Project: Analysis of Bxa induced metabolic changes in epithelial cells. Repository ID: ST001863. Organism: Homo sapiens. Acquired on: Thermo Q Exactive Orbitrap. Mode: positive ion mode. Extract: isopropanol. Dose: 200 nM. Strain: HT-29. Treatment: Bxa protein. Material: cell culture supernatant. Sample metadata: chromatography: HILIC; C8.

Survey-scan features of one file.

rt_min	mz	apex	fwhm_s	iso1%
0.41	189.070	2.7e4	12	-
0.45	365.106	2.0e5	2	11
0.45	288.290	1.0e5	2	-
0.45	560.471	5.5e4	1	-
0.45	203.053	3.8e4	1	-
0.45	466.411	3.7e4	1	-
0.45	368.243	2.4e4	8	-
0.46	273.254	7.1e4	4	-
0.46	80.948	4.9e4	3	-
0.46	444.309	3.0e4	8	-
0.46	316.212	2.2e4	3	-
0.46	346.223	2.1e4	14	-
0.46	290.196	2.1e4	5	-
0.46	554.463	2.0e4	2	-
0.47	216.923	8.7e4	3	-
0.47	371.316	5.3e4	41	-
0.47	334.223	2.8e4	4	24
0.47	553.460	2.6e4	3	-
0.47	218.920	2.6e4	3	-
0.47	318.228	2.2e4	6	-
0.47	210.058	2.0e4	23	-
0.47	86.096	5.0e4	35	-
0.47	144.982	4.4e4	7	-
0.47	158.964	4.0e4	4	-
0.47	90.977	3.7e4	4	-
0.48	226.952	1.2e5	3	-
0.48	118.086	5.0e4	39	-
0.48	172.133	2.9e4	11	-
0.48	144.102	4.8e4	12	-
0.48	72.081	2.0e4	15	-
0.49	243.942	3.4e4	5	-
0.50	250.178	1.1e5	10	-
0.52	186.149	7.1e4	15	-
0.52	107.967	6.1e4	9	-
0.56	203.081	1.3e5	5	-
0.56	132.102	1.0e5	21	-
0.56	128.071	3.4e4	40	-
0.56	130.086	3.0e4	60	-
0.62	203.081	1.4e5	7	-
0.63	166.086	3.8e4	40	-
0.68	171.149	8.7e4	64	-
0.68	195.088	4.2e4	61	-
0.69	439.383	2.7e4	64	-
0.72	100.076	6.5e4	19	-
0.75	203.081	1.4e5	6	-
0.80	124.087	6.0e4	24	-
0.80	263.184	5.2e4	57	-
0.83	174.128	2.4e4	60	-
0.84	294.952	1.0e5	28	-
0.85	540.447	4.5e4	63	-
0.86	203.081	1.4e5	3	-
0.86	114.091	3.3e4	60	-
0.87	81.045	2.5e4	64	-
0.87	482.406	1.4e5	64	-
0.87	203.081	1.2e5	3	-
0.87	438.379	1.1e5	66	-
0.87	132.102	9.2e4	26	-
0.87	496.421	5.1e4	64	-
0.87	300.202	2.3e4	37	-
0.88	235.133	3.6e4	63	-
0.88	90.055	2.1e4	40	-
0.91	514.378	3.9e4	5	31
0.91	406.389	2.4e4	5	-
0.91	615.222	2.2e4	3	31
0.91	491.302	5.1e4	4	30
0.91	593.241	2.0e4	4	-
0.92	566.303	7.8e4	5	25
0.92	393.334	7.3e4	4	25
0.92	371.352	1.2e5	5	24
0.92	269.035	6.2e4	7	-
0.92	388.379	5.9e4	6	-
0.92	389.363	4.9e4	5	24
0.92	500.362	2.0e4	5	34
0.94	458.315	2.5e4	4	23
0.95	262.960	3.0e4	5	-
0.95	232.986	2.3e4	4	-
0.95	268.014	3.7e4	8	-
0.96	473.958	6.4e4	6	-
0.96	223.977	3.2e4	7	-
0.98	263.031	2.7e4	3	-
0.98	337.053	2.0e5	6	22
0.98	491.292	4.3e4	7	31
1.00	203.081	1.2e5	5	-
1.00	376.143	4.3e4	7	-
1.00	124.087	6.5e4	9	7
1.02	369.079	4.2e4	7	-
1.02	277.144	2.1e4	7	-
1.03	453.081	6.2e4	4	22
1.03	357.070	5.6e4	6	-
1.04	377.046	5.5e4	7	19
1.04	495.992	4.8e4	7	-
1.04	289.049	3.0e4	7	-
1.04	266.033	2.4e4	6	-
1.07	203.081	1.3e5	4	-
1.08	417.038	5.5e4	11	18
1.08	116.071	3.9e4	63	-
1.08	362.218	2.0e4	41	-
1.08	345.085	2.0e4	9	-
1.09	318.191	2.1e4	54	-
1.12	473.958	4.6e4	6	-
